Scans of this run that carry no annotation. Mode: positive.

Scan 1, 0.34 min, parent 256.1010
203.054 100
175.060 39
129.015 19
221.061 19
157.045 17
157.009 12
235.026 11
238.097 10
147.066 7
226.026 7

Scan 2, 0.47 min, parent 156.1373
156.135 100
142.984 25
133.978 13
106.988 13
143.987 8
83.048 8
83.014 7
136.991 7
116.936 7
127.012 7

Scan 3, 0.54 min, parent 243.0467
243.046 100
189.053 34
241.152 32
229.078 30
121.037 18
138.056 14
203.069 13
173.970 12
198.009 11
206.912 11

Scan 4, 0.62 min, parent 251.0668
216.937 100
234.950 78
179.976 58
229.081 54
172.004 49
176.026 48
205.075 48
186.928 46
97.000 43
198.944 43

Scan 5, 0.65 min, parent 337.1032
337.099 100
308.908 15
209.064 15
180.089 11
300.852 11
290.893 10
120.994 9
151.096 9
311.997 8
218.990 8

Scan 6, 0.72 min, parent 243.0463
131.048 100
189.056 85
185.060 71
196.997 63
172.088 59
190.051 56
237.948 53
192.972 51
174.028 42
207.987 42

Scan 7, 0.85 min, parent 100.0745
100.075 100
97.029 13
97.009 6

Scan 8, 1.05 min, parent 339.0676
339.067 100
337.102 82
270.207 11
312.071 11
127.038 10
185.006 10
104.995 9
299.902 9
128.152 8
142.093 8

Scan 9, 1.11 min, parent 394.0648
127.038 100
375.089 15
128.040 5
376.096 4
151.037 4
169.048 4
237.028 4
145.049 3
127.003 2
201.005 2

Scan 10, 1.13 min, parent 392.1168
127.037 100
375.087 21
169.046 13
128.043 8
215.021 7
339.068 5
327.115 5
275.940 5
179.002 4
151.048 4

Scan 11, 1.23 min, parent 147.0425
147.042 100
119.046 16
113.067 12
97.029 10
124.037 9
91.049 8
119.029 6
135.007 5

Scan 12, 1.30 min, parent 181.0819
181.081 100
123.040 12
141.955 7
159.968 5
121.063 3
150.012 3
171.042 3
129.977 3
160.827 3
176.968 3

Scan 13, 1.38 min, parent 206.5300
105.031 100
188.975 14
204.999 10
157.025 9
161.012 9
174.960 9
130.956 9
187.054 9
143.997 8
177.037 8

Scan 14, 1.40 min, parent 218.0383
105.032 100
106.037 27
161.009 19
177.007 13
211.008 13
159.000 11
205.059 10
102.971 9
206.979 9
192.999 9

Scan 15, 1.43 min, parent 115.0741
115.073 100
90.949 17
111.123 9
91.075 8
97.062 7

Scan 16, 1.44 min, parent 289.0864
289.087 100
251.064 29
229.082 15
210.990 13
236.089 13
285.012 13
211.043 12
234.018 12
129.011 11
248.993 11

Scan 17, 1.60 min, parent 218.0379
105.033 100
106.037 9
150.993 9
158.980 7
177.005 7
156.977 6
134.990 6
152.030 6
205.067 6
174.994 5

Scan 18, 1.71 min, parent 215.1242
215.125 100
193.054 16
188.976 10
169.089 9
132.061 9
203.077 8
161.034 8
81.059 7
177.001 7
129.067 7

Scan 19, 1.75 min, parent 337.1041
337.102 100
176.067 44
176.040 15
186.079 13
317.099 12
278.187 11
326.933 11
86.098 10
249.059 10
312.924 9

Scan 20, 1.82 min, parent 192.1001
192.099 100
160.971 10
182.060 9
121.038 9
97.063 7
128.019 6
150.100 6
177.043 6
147.116 6
168.973 5

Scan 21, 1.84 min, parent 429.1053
315.112 100
271.121 77
253.109 58
297.109 38
333.123 26
171.033 19
427.195 17
279.089 16
203.060 15
133.094 13

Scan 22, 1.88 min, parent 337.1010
337.099 100
175.036 28
147.043 27
163.037 24
312.927 14
335.115 13
292.014 12
294.902 11
321.079 11
297.059 11

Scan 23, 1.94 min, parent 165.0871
165.088 100
143.993 35
84.959 31
152.058 14
142.980 13
133.977 13
162.004 13
125.094 12
139.009 12
126.836 11

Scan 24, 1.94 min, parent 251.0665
206.078 100
120.079 24
207.082 23
234.948 20
203.030 16
232.771 14
223.972 12
234.083 12
87.963 11
172.969 11

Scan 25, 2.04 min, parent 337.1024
337.103 100
177.055 35
312.926 14
163.034 12
272.060 11
273.029 9
294.911 6
304.114 5
317.676 5
297.050 5

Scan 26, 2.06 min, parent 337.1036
337.105 100
177.052 17
163.041 11
178.056 11
330.944 11
303.925 11
202.040 10
278.057 10
304.078 9
285.029 9

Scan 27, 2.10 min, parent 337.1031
337.102 100
163.037 13
155.109 13
281.061 12
290.967 11
215.048 10
305.078 10
173.058 10
324.871 10
296.312 10

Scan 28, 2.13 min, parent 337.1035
337.104 100
91.053 55
231.046 32
127.037 29
219.020 13
203.048 13
312.929 11
247.025 10
273.915 8
189.021 8

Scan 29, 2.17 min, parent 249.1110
249.109 100
129.068 26
157.064 18
189.122 15
224.049 14
181.085 13
164.969 13
229.906 13
227.030 12
155.057 12

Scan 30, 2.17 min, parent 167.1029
167.104 100
84.959 44
162.007 21
125.983 14
126.025 12
155.043 11
150.084 10
143.859 9
156.974 9
111.038 8

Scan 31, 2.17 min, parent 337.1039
337.099 100
305.098 27
207.087 12
81.038 11
177.019 11
237.032 11
158.993 10
175.877 10
245.073 10
272.079 9

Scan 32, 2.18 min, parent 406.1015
406.099 100
153.016 17
145.050 17
139.039 16
377.044 15
320.108 14
127.036 13
231.044 13
261.052 13
151.056 12

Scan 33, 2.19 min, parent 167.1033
167.101 100
84.957 35
143.997 27
125.985 20
162.010 19
123.109 8
102.970 8
153.041 8
123.089 7
162.973 6

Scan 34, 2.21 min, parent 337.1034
337.104 100
312.930 11
326.060 9
327.075 8
294.929 8
287.052 7
276.114 6
161.013 6
295.041 6
163.060 5

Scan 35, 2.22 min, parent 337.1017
337.103 100
294.919 17
259.091 7
186.062 7
226.961 6
253.080 6
326.068 6
134.992 6
248.927 5
189.083 5

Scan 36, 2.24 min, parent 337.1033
337.100 100
135.082 14
89.039 13
215.080 13
331.228 12
294.919 12
300.967 12
250.014 11
299.866 11
208.046 11

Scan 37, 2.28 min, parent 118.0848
118.084 100
96.994 11
76.928 10
96.977 9
115.151 9
93.036 6

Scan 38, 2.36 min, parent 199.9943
199.997 100
176.981 37
175.971 15
158.005 14
173.974 12
112.055 12
190.137 11
177.007 10
158.965 9
124.998 8

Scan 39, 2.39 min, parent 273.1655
273.165 100
257.962 16
202.085 15
201.005 14
256.133 11
176.064 10
252.960 10
185.992 10
237.066 10
153.022 10

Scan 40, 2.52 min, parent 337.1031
337.104 100
177.053 15
228.883 10
272.127 9
257.088 8
127.039 8
331.131 8
143.083 7
219.019 7
242.924 7

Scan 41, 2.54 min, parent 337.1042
337.102 100
234.027 11
276.051 11
177.058 10
313.935 9
285.009 8
269.048 8
260.042 7
237.021 7
319.002 6

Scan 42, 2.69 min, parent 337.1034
337.103 100
315.087 15
312.927 11
193.826 8
314.924 7
207.069 6
177.060 6
218.130 6
324.108 6
218.866 6

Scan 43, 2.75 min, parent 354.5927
343.085 100
334.079 56
303.085 45
325.076 42
153.014 24
177.052 16
179.028 13
85.025 12
221.035 11
201.004 10

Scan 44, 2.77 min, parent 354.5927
343.081 100
303.086 95
325.072 78
334.079 76
153.016 73
252.045 41
177.055 28
124.996 20
261.066 19
301.077 18

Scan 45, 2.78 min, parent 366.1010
343.085 100
334.078 79
325.074 58
303.084 52
207.063 43
153.016 36
177.053 31
175.037 15
219.016 12
237.026 11

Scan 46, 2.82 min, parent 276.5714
234.949 100
207.064 53
256.061 53
222.048 43
124.990 36
265.070 35
231.048 34
263.040 32
252.960 29
175.042 26

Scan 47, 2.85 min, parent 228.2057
183.148 100
175.040 50
184.150 28
214.060 28
211.077 23
201.094 17
213.051 15
208.803 12
204.967 11
95.051 11

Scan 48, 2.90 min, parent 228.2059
175.039 100
213.053 21
131.050 19
187.037 18
201.094 14
176.038 13
186.069 11
201.056 10
176.971 10
222.025 10

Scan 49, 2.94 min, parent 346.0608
346.061 100
332.052 25
284.082 12
224.134 11
239.028 10
318.047 10
163.072 10
300.013 9
243.181 9
248.001 9

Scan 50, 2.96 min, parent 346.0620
346.062 100
269.250 34
324.065 29
332.049 21
334.084 17
324.148 16
140.990 15
232.989 15
125.059 14
196.114 14

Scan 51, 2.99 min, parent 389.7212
389.722 100
207.063 13
376.225 13
375.723 10
212.135 9
387.172 8
351.015 8
173.075 7
349.141 7
97.051 7

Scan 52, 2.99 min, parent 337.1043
337.102 100
326.047 13
312.904 12
273.039 7
335.129 7
325.061 7
271.096 6
177.052 6
202.093 6
256.066 6

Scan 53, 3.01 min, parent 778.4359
778.435 100
334.186 4
212.144 3
662.376 3
566.326 2
207.063 2
306.189 2
750.442 2
761.393 2
480.235 2

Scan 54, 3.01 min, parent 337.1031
337.102 100
300.165 13
312.920 12
265.046 11
305.042 11
290.938 11
200.987 11
272.054 11
326.071 10
207.067 10

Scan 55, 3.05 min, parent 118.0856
118.085 100
78.982 8
98.971 6

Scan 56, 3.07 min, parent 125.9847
84.958 100
102.968 10

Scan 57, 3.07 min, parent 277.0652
234.949 100
252.964 50
246.066 38
239.061 25
207.062 23
255.067 21
257.970 21
205.045 20
231.930 19
268.060 16

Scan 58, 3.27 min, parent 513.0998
513.105 100
337.049 38
145.026 34
177.053 31
252.032 17
207.062 15
407.111 14
169.809 14
439.024 13
428.973 13

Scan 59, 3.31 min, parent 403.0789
317.065 100
372.071 25
317.701 23
373.127 17
319.728 16
391.037 16
318.072 15
350.892 15
167.054 15
336.079 15

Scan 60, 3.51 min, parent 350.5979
315.079 100
281.071 82
325.108 63
201.051 47
272.061 47
203.022 42
158.993 33
337.105 33
316.085 30
330.048 28

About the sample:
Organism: Citrus sinensis
MS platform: maXis 4G
Preparation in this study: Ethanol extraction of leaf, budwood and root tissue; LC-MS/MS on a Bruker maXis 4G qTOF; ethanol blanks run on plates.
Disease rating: 3
Extract: ethanol
Setting: orchard grove
Material: Budwood
Strain: Parson Brown scion
Genotype: rootstock Sour Orange
Health: Sick
Study: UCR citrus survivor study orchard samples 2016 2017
